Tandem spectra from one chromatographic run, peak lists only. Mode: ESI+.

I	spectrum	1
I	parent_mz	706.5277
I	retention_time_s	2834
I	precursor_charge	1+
183.9988;1000
184.9805;223
186.0262;139
437.8480;18
469.4583;17
470.4359;13
565.5953;11
633.6787;44
634.5070;18
689.6252;12
698.3883;12

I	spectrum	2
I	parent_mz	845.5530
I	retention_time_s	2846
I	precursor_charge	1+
120.9660;91
184.0729;223
252.2689;99
253.2708;62
264.2682;1000
265.2712;666
283.0182;196
341.3024;164
385.2725;110
407.2536;163
461.2599;114
505.2320;270
521.5094;68
563.4948;62

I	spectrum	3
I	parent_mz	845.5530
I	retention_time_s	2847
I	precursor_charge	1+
264.2421;138
265.2677;100
282.9940;51
407.3881;42
461.3978;94
502.8408;58
503.5751;207
505.2859;387
520.5969;85
521.6089;197
559.4498;69
585.5667;1000
660.7808;104
827.8091;104

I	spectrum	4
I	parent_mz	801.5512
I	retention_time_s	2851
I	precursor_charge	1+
106.8988;22
111.9934;23
125.0015;22
146.9817;145
184.0730;451
185.0753;24
219.1740;1000
346.1908;22
427.7744;22
596.4729;40
617.4540;45
618.4553;312
664.1998;22
742.4505;33

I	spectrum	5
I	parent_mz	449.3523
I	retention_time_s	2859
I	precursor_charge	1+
123.1170;66
149.0230;1000
150.0266;796
150.0694;42
151.0283;266
242.7434;46
254.1612;42
326.7173;44
337.2349;268

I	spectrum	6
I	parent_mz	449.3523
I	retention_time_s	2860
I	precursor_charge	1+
85.0550;235
86.0339;111
99.1191;139
141.0420;711
142.0685;530
143.0664;156
148.9442;147
149.9370;118
289.1661;479
290.1657;937
291.1554;1000
308.2265;216
309.2029;229
431.3458;125

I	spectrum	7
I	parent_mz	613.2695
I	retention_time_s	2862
151.1316;10
203.1637;18
221.1701;13
239.2296;369
269.2568;25
327.3440;382
340.0276;206
593.5010;12
594.7695;75
596.2141;1000

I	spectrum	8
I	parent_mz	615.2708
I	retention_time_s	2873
137.1522;16
239.2033;322
240.2687;134
241.2190;141
327.3195;320
328.3279;417
329.3752;39
340.0488;51
341.0020;63
342.0519;156
596.6830;58
597.7231;326
598.3510;1000
606.1539;17

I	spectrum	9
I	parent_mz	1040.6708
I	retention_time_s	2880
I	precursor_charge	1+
411.4535;33
536.0567;41
536.8183;189
554.7091;81
693.9080;41
698.5962;46
776.8807;28
843.0264;26
860.6970;156
877.9229;35
878.8279;56
884.7416;28
996.9084;26
1022.7528;1000

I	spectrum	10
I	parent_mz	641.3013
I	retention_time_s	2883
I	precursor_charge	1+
283.2353;149
341.4040;150
353.3412;236
370.3947;189
469.4104;271
517.5587;929
566.9886;325
578.3777;152
581.6689;230
583.4752;489
605.7113;283
622.6874;422
623.6934;956
624.4102;1000

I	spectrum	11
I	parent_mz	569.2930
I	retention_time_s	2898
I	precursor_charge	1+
345.0424;11
401.1063;179
457.1686;1000
513.2311;144

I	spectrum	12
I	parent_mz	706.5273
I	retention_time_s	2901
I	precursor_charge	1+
183.9879;1000
185.0229;285
186.0146;117
322.2508;41
385.3313;20
448.4461;15
470.5032;10
646.6263;11
648.8070;13
651.6241;17
688.6707;65

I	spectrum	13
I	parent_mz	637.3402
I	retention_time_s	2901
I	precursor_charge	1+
161.0361;55
225.0674;82
243.0180;82
255.0778;128
281.1299;239
311.1405;346
337.1926;135
367.2029;431
375.1115;122
385.2134;148
431.1742;926
525.1771;64
581.2393;72
637.3406;1000

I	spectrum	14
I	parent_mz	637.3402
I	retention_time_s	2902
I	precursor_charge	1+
281.1020;28
311.1433;52
315.1239;17
319.0868;28
337.1874;32
353.2494;51
367.2108;118
375.1491;420
385.2892;44
417.2581;51
431.2162;1000
432.1351;19
581.2972;290
619.5394;28

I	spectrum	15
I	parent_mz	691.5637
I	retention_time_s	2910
124.9996;42
184.0731;1000
185.0766;278
186.0774;122

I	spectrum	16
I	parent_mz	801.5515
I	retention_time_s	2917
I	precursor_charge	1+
184.0653;25
203.1519;47
219.1154;1000
409.3337;18
560.3602;18
602.6580;96
616.6727;21
672.2460;22
728.4457;57
742.6166;33
743.5863;19
782.7816;34
783.7919;136
784.6743;293

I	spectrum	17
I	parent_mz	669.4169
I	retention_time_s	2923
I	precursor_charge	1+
283.2226;115
287.2890;133
340.0853;116
351.3654;197
593.7505;109
608.9098;118
609.6781;178
611.5151;601
613.5040;160
624.5468;406
650.8718;337
651.6142;1000
652.5015;317
661.2579;133

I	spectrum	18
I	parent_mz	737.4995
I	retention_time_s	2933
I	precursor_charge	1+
97.0176;32
107.0342;37
124.9987;46
184.0731;1000
185.0770;148
196.9007;35
314.0609;44
391.3844;41
639.4341;49
671.7158;36

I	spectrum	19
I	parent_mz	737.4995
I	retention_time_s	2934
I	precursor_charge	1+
183.9500;595
378.3347;148
500.0493;100
552.6008;260
596.5867;1000
623.7347;167
625.6216;217
639.5759;484
677.6843;108
678.5924;102
679.6796;218
702.4109;111
719.4926;419
720.6757;354

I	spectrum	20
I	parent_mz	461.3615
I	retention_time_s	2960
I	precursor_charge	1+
83.0676;43
85.0559;256
99.0358;279
113.0121;70
141.0236;582
148.9744;90
155.0496;553
287.2876;15
289.0710;1000
301.3418;24
303.1053;817
307.1825;275
321.1656;217
443.3918;19

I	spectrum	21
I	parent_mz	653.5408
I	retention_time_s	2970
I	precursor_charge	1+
183.1026;57
185.1090;52
209.0336;72
341.2652;149
342.2427;335
343.3228;146
369.4464;59
371.3561;105
397.0726;54
541.2914;70
597.2419;1000
598.2760;218
635.5506;113
636.5096;58

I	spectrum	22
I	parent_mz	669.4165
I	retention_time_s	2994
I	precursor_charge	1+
250.3090;88
329.2637;34
489.6921;79
492.5567;33
507.7064;56
522.6750;33
595.5258;37
611.4928;1000
613.2861;35
623.6816;34
624.5275;64
651.0590;55
651.6875;227
652.4033;56

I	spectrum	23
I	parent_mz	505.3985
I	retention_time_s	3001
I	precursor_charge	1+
229.1506;41
283.2823;56
296.0328;46
365.7127;51
375.3363;59
445.4694;152
447.5461;58
459.2534;75
469.2709;110
487.4622;1000
488.4604;304
489.0703;54
496.8047;97
497.5919;56

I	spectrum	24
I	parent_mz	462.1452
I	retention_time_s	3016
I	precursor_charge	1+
147.0653;159
149.0447;434
150.0439;127
223.0629;49
225.0433;90
226.0425;53
324.9882;65
325.9843;91
341.0177;318
342.0178;1000
359.0284;230
360.0287;622
408.2254;48
436.2137;41

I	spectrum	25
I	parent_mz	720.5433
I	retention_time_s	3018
184.0243;1000
185.0093;280
186.0142;136
336.3350;26
359.3228;30
362.2664;111
535.6379;19
579.7351;18
662.7001;14
702.6135;47

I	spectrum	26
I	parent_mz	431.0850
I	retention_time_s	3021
318.8729;11
321.0129;19
340.9922;164
342.0066;144
343.0054;1000
343.9716;40
358.9552;22
360.0641;20
360.9991;120

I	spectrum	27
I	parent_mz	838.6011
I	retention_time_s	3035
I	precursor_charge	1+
627.6370;146
639.6273;12
651.6018;100
652.6230;125
653.6226;1000
654.5494;10
697.6608;48
740.7183;16
780.6653;21
820.6987;21

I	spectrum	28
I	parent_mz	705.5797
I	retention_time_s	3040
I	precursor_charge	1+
184.0162;1000
185.0380;286
186.0399;97
686.6957;40
687.6931;108

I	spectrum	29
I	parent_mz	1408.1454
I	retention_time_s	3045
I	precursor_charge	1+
367.1705;14
685.7021;26
686.7114;31
703.7438;994
704.6794;1000
705.6604;188
717.6830;39
718.7762;42
807.7930;15
886.7621;599
887.7264;809
888.6954;179

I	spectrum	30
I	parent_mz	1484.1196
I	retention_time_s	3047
685.7300;20
702.7626;16
703.6880;502
704.6296;405
718.7623;25
780.5997;853
781.6309;667
794.6134;61
795.7853;70
884.8353;21
904.6252;16
963.7018;915
964.7157;1000
1424.8977;25

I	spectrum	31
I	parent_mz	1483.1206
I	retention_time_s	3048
685.6468;24
703.5732;481
717.6666;23
725.7201;10
780.5707;808
794.6172;94
883.8075;16
886.6086;12
904.6517;14
963.6124;1000
1423.9714;20

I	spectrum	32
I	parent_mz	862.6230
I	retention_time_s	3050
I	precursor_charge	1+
520.5412;459
538.5508;149
651.5771;55
677.5918;233
682.6788;21
700.5411;23
764.7111;10
780.7545;10
844.6345;1000
845.6410;12

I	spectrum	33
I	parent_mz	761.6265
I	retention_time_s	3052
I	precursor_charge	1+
184.0563;1000
184.9851;167
282.0457;38
497.4085;33
506.1385;23
523.4910;26
576.6689;56
663.5616;67
664.5772;45
702.5355;67
703.6537;131
742.9592;20
743.6101;52
744.6089;42

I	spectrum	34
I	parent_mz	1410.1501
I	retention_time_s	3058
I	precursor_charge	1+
686.6958;26
703.6686;449
704.6797;1000
705.6668;981
706.6690;540
707.7175;93
718.7596;49
719.7594;44
720.7975;35
886.7598;170
887.7866;564
888.7677;751
889.7371;659
890.7869;118

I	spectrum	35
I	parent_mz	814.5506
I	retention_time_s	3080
184.0327;19
342.3540;10
603.6360;19
627.6052;107
628.6401;155
629.5995;1000
673.6100;57
716.4985;74
756.6343;59

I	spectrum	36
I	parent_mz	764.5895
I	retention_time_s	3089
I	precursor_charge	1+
94.9611;12
95.0847;28
109.1011;16
119.0861;17
124.9996;24
184.0731;1000
185.0770;128
327.1551;28
335.9866;11
337.2744;55
338.2775;62
339.2828;13
624.5056;142
667.4558;198

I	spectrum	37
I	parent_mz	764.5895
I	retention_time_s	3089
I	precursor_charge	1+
183.9785;92
185.0494;13
527.5099;11
578.5446;18
579.4988;10
580.6598;58
623.6571;102
624.5694;995
667.5416;230
706.6046;98
707.5979;1000
708.2159;23
747.5640;11

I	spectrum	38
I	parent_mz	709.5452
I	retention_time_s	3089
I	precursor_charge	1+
98.9837;11
104.1067;10
124.9996;59
127.0039;11
184.0731;1000
185.0767;370
186.0775;263
187.0811;33

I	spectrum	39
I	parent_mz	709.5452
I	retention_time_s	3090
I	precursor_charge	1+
184.0430;1000
185.0301;374
186.0241;238
187.0522;22

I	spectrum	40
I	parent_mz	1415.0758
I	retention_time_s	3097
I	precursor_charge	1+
706.6848;555
707.6584;1000
708.6093;621
709.6046;76
720.6432;85
721.6553;143
722.6436;98
792.7170;14
793.7065;12
889.6428;26
890.6730;62
891.6833;50
1355.0771;43
1356.0797;15

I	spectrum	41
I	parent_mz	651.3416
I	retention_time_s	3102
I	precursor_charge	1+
137.0808;10
165.1900;12
167.1976;13
179.1737;11
181.2260;11
277.2442;78
295.2557;852
321.9860;460
341.3267;60
371.1221;17
631.6009;22
632.4151;26
633.5628;237
634.3570;1000

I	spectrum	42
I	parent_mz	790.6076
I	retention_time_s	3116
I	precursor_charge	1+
183.9681;419
185.0570;14
591.6776;56
603.6237;89
604.6948;165
605.6146;1000
649.5743;497
650.5094;10
692.5289;163
730.6222;20
731.5792;70
732.6127;562
747.6304;12
772.6669;110

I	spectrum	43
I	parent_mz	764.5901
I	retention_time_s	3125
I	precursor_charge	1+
91.0539;31
95.0851;40
109.1008;29
119.0855;31
121.1009;43
131.0852;39
135.1168;32
184.0731;1000
255.2318;44
265.2528;35
328.2632;32
337.2749;31
339.2890;270
623.5031;388

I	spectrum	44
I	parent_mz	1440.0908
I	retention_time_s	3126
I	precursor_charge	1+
706.6255;881
707.6032;893
708.5857;146
720.6398;130
721.6084;133
732.6475;939
733.6183;1000
734.6124;205
746.6478;131
747.6344;148
889.6340;56
890.6606;62
916.7037;73
1380.0836;78

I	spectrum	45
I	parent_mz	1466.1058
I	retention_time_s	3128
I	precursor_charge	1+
732.6530;740
733.6573;1000
734.6428;432
746.6471;104
747.6956;153
748.6815;49
818.7217;13
915.6825;50
916.7286;67
917.7963;39
1406.1915;23
1407.1318;41

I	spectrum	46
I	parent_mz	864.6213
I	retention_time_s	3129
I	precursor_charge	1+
130.8873;50
184.0721;145
200.9895;50
256.2665;61
266.2839;89
284.2959;210
302.3071;65
439.9390;51
522.5237;1000
540.5348;90
642.9429;47
647.7100;61
757.5411;55
778.0713;51

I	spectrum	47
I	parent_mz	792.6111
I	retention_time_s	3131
146.9816;153
184.0730;1000
185.0773;49
186.0781;25
201.2158;17
512.5840;17
571.4589;21
576.7361;19
587.5029;68
607.5558;33
609.4841;270
651.5288;40
694.4725;76
733.4760;163

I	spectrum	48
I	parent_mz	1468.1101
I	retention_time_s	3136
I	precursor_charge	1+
98.9844;22
121.9905;16
124.9997;73
184.0730;1000
185.0768;201
186.0775;107
189.7766;14
200.0621;14
290.8926;14
372.3647;15
734.5492;21
1030.3621;14
1157.0894;14
1379.9352;17

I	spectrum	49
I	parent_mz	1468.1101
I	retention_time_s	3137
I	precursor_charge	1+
732.6437;333
733.6537;870
734.6434;1000
735.6603;659
736.6529;204
746.6309;40
747.6224;108
748.6630;173
749.7330;115
750.7721;35
916.7620;32
917.7484;41
918.7260;55
1409.0962;65

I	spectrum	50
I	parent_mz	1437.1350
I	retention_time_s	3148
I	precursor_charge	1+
687.6660;12
705.6205;640
719.6929;43
732.5895;1000
733.5491;24
746.6138;90
835.7330;13
856.6888;11
888.7231;16
915.0525;81
915.6934;919
916.6628;23
1378.1704;15

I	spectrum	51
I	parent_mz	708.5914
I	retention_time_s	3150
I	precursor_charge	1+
98.9838;16
104.1064;12
124.9995;68
126.0032;12
127.0044;13
184.0730;1000
185.0766;354
186.0774;235
187.0808;25

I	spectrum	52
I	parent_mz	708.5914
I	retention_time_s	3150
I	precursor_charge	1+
184.0362;1000
185.0491;392
186.0385;284
187.0113;40
690.7535;59

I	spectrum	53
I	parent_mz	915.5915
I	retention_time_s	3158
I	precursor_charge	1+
104.1070;32
131.0855;27
145.1015;24
184.0732;1000
203.1796;22
297.2574;87
315.2675;186
331.2636;22
333.2779;28
341.3049;238
371.2940;280
389.3041;46
655.5658;225
732.5551;63

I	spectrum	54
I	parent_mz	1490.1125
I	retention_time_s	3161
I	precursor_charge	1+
732.6016;898
733.5973;555
746.6041;131
747.6426;97
758.6115;1000
759.6061;613
772.6078;159
773.6307;95
915.6506;53
916.6649;39
941.6710;63
942.7421;34
1430.9879;31
1432.1185;70

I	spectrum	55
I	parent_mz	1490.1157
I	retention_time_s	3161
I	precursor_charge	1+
732.5985;913
733.5457;12
746.6100;134
758.6038;1000
772.6133;138
817.6284;13
843.7079;15
915.6501;65
941.6511;55
1431.0151;53

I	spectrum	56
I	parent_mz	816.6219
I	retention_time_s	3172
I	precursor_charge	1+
184.0471;213
605.6409;285
617.6538;59
629.7458;122
630.7453;185
631.6385;1000
632.2419;14
675.5309;95
718.6111;151
757.5490;120
758.6430;250
759.4709;15
798.6563;35
799.8785;50

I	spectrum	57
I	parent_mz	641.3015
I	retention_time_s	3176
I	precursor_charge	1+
151.1324;10
249.1693;36
267.1838;552
340.0614;232
621.8419;16
623.1412;87
624.2406;1000

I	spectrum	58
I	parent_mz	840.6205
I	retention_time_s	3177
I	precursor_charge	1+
184.2339;12
629.6711;36
641.7542;20
653.7295;78
654.6855;112
655.6588;1000
699.5416;88
742.6819;27
780.8525;15
781.5966;26
782.6808;309
822.7371;28

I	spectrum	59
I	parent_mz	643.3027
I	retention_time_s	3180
203.2246;23
211.0898;18
267.2502;426
268.3057;122
269.3249;188
303.2598;17
340.0643;58
341.0975;56
342.0880;95
359.3210;56
623.5450;29
624.6278;49
625.6379;342
626.3471;1000

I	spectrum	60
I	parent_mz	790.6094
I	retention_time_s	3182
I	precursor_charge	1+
184.0139;681
506.4849;15
524.4509;63
591.6446;341
603.6716;26
604.6639;57
605.6614;816
649.5820;206
662.8185;21
692.5790;141
730.5985;130
731.7559;79
732.6636;1000
772.7316;33

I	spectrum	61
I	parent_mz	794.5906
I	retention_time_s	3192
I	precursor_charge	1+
183.9621;1000
184.9503;80
387.3029;55
605.5590;62
609.6160;113
611.4307;152
612.5158;67
653.5800;302
671.7057;96
696.5413;68
735.5381;245
736.6746;58
751.6088;117
776.7659;77

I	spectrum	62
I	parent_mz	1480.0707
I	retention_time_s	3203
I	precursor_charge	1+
720.5712;751
721.6215;990
722.5946;502
734.4515;144
735.6895;161
736.6808;69
758.6437;612
759.6295;1000
760.7118;721
772.7679;87
773.7514;130
774.7391;88
904.8413;81
1421.2377;117

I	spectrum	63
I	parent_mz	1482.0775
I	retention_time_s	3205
720.9807;664
721.8866;716
722.6591;457
723.7185;296
724.8085;194
735.4698;283
758.7850;188
759.6685;970
760.6757;1000
761.7172;835
762.6991;920
775.7174;389
883.7266;253
1423.1829;228

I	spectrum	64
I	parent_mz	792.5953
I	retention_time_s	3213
184.0332;345
605.6982;43
606.6855;69
607.6599;300
649.6822;97
650.7014;440
651.6135;1000

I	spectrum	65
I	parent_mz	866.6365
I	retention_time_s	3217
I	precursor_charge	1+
649.6902;37
656.6014;341
668.8231;33
682.7028;337
684.6573;60
769.5707;45
780.6348;31
804.6013;42
807.7653;57
808.6482;140
809.7036;1000
810.6650;45
832.5671;61
849.8813;155

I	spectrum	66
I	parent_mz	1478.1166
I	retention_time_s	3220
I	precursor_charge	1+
720.6382;871
732.5982;14
734.6652;113
746.7045;23
758.6488;1000
772.6504;156
805.8262;10
843.7815;14
903.6935;54
941.6846;65
1419.0592;57

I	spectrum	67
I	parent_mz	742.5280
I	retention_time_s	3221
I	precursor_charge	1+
95.0852;36
119.0853;24
146.9817;199
184.0731;1000
203.1795;29
313.2735;117
314.2769;147
315.2798;71
537.4873;109
559.4690;132
599.5028;26
600.5068;41
601.5098;336
683.4611;51

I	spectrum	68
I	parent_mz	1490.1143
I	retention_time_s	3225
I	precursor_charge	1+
706.6997;27
732.6541;885
746.6784;128
758.6747;1000
772.6824;156
784.7596;37
843.7656;14
915.7372;49
941.8601;50
1431.2194;56

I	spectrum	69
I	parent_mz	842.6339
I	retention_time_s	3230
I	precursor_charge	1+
183.9468;281
478.4569;13
631.7156;27
643.6407;12
655.6681;119
656.6264;198
657.6032;1000
659.5978;11
744.7496;21
782.6394;29
783.5578;69
784.6648;156
824.7526;28
842.6307;15

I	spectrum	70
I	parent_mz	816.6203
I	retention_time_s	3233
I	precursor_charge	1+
109.1001;30
121.1013;23
124.9989;28
143.0079;22
184.0731;1000
188.8587;24
237.0817;23
264.0975;23
386.7515;23
605.5501;145
631.5654;237
675.5388;34
709.5922;25
718.4852;108

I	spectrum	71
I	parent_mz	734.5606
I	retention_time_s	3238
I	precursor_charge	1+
183.9760;1000
184.9547;249
185.9541;102
339.9489;18
350.2493;14
377.4119;14

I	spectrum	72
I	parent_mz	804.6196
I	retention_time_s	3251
95.0852;23
102.0547;54
146.9817;56
184.0733;490
265.2523;42
267.2681;19
339.2888;30
341.3051;19
366.2999;16
599.5028;35
605.5499;1000
621.4848;250
649.5187;217
745.4775;107

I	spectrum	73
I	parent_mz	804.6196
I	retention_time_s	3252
183.9523;16
605.6010;1000
621.5593;22
649.5585;169
744.6047;13
745.5415;129
746.6431;188
761.4917;14

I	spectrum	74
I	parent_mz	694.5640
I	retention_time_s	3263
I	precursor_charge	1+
104.1067;15
124.9996;46
184.0732;1000
185.0768;251
186.0774;106

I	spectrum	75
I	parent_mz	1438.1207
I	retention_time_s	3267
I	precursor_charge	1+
690.6460;79
691.7739;119
692.6549;1000
706.6809;126
746.6327;780
747.6298;109
748.6747;18
760.6593;171
761.6595;17
777.7623;14
870.6996;13
875.7993;33
929.7107;112
1379.2148;54

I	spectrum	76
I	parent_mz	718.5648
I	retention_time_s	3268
184.0110;1000
185.0061;181
186.0280;40
476.3655;23
477.3686;42
478.3917;17
481.4511;13
576.6230;12
577.6175;39
658.6125;13

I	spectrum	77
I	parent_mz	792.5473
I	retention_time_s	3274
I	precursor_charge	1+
183.9995;117
605.5980;14
606.6431;31
607.6208;122
651.5930;1000

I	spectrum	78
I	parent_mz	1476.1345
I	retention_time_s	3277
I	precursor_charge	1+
691.7633;52
692.6473;1000
706.6869;106
716.6429;56
717.6703;55
718.6683;55
758.6521;71
759.6679;65
760.6796;42
784.6833;853
785.6257;54
798.7032;177
967.7340;105
1417.1517;69

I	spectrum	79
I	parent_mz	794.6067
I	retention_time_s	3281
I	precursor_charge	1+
183.9955;1000
184.9930;176
185.9736;34
611.5996;108
652.7864;28
653.6382;51
735.5515;708
794.6149;29

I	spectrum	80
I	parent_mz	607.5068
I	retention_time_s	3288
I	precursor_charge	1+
135.1199;28
149.0741;28
171.1032;30
261.2463;31
265.2972;55
266.2771;46
267.2531;35
277.3249;34
279.2554;1000
281.2729;26
291.2824;27
309.3438;50
551.3609;66
589.6566;115

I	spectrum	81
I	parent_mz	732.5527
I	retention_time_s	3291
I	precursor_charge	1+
183.9809;1000
184.9264;10
266.2180;62
267.2340;47
268.2485;11
714.6174;11

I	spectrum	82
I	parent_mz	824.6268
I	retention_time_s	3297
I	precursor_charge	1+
184.0014;388
185.1031;73
464.4875;48
526.4799;47
613.3644;48
625.6091;384
627.7449;49
639.7217;1000
641.6693;54
726.7345;59
742.7197;148
765.7078;164
766.7083;515
806.8146;98

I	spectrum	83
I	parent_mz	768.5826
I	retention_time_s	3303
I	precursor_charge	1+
184.0414;1000
185.0176;204
186.0155;52
481.4211;17
526.4296;34
527.4253;65
528.4979;35
585.5833;39
626.6693;20
627.6451;136
670.6178;16
709.6033;225

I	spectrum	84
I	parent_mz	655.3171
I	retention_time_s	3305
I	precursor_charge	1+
139.0462;33
147.0158;32
171.0907;34
181.0958;34
215.2184;34
263.1724;76
281.2105;887
340.0012;301
371.4113;89
509.6559;370
531.6570;177
636.3303;94
637.6752;392
638.3297;1000

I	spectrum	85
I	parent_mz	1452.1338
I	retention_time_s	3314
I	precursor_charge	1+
692.5956;14
716.6421;50
717.7670;72
718.6196;1000
719.6294;19
732.6542;117
734.5786;645
735.5836;48
748.5939;135
749.5779;14
803.7667;13
901.6870;34
917.6488;93
1393.0664;46

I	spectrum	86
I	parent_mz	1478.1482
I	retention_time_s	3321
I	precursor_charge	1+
717.8885;66
718.6953;1000
732.7049;104
734.6643;191
735.6609;58
742.7054;49
743.7239;59
744.7148;244
748.8060;35
760.6934;710
761.6776;35
774.7141;161
943.7008;106
1419.2635;59

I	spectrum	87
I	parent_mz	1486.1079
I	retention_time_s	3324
718.6616;842
726.6248;45
732.7368;177
742.7228;272
744.0750;27
744.7681;351
768.6415;1000
769.7100;76
782.7306;128
794.6802;47
901.7258;55
951.7025;74
1426.0383;31
1427.1362;136

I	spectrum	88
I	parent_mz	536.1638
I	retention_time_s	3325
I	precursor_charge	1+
147.0655;159
149.0447;460
167.0554;50
221.0842;129
223.0635;109
225.0429;34
239.0948;40
281.0510;1000
299.0616;658
326.9658;124
341.0175;150
344.9763;153
359.0284;102
415.0367;515

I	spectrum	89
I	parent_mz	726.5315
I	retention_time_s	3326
266.2822;17
267.3347;15
270.2743;11
361.3238;161
362.3274;290
363.3422;171
364.3161;766
365.2877;1000
366.2893;454
585.6423;11
601.6408;16
667.6755;18
707.6222;115
708.5978;315

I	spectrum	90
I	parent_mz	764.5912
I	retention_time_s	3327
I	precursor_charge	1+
124.9997;36
184.0733;1000
185.0768;426
186.0776;433
187.0812;91
188.0816;14

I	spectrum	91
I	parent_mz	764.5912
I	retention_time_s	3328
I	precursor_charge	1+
184.0201;1000
185.0071;484
185.9984;415
186.9752;99
188.0793;13
498.3701;14
705.5637;101

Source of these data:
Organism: Homo sapiens
Acquired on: LTQ Orbitrap Velos
This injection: time: 3 hours; treatment: MERS-CoV delta16 mutant infection; material: Calu-3 2B4 cells; method: lipidomics, positive mode
Study: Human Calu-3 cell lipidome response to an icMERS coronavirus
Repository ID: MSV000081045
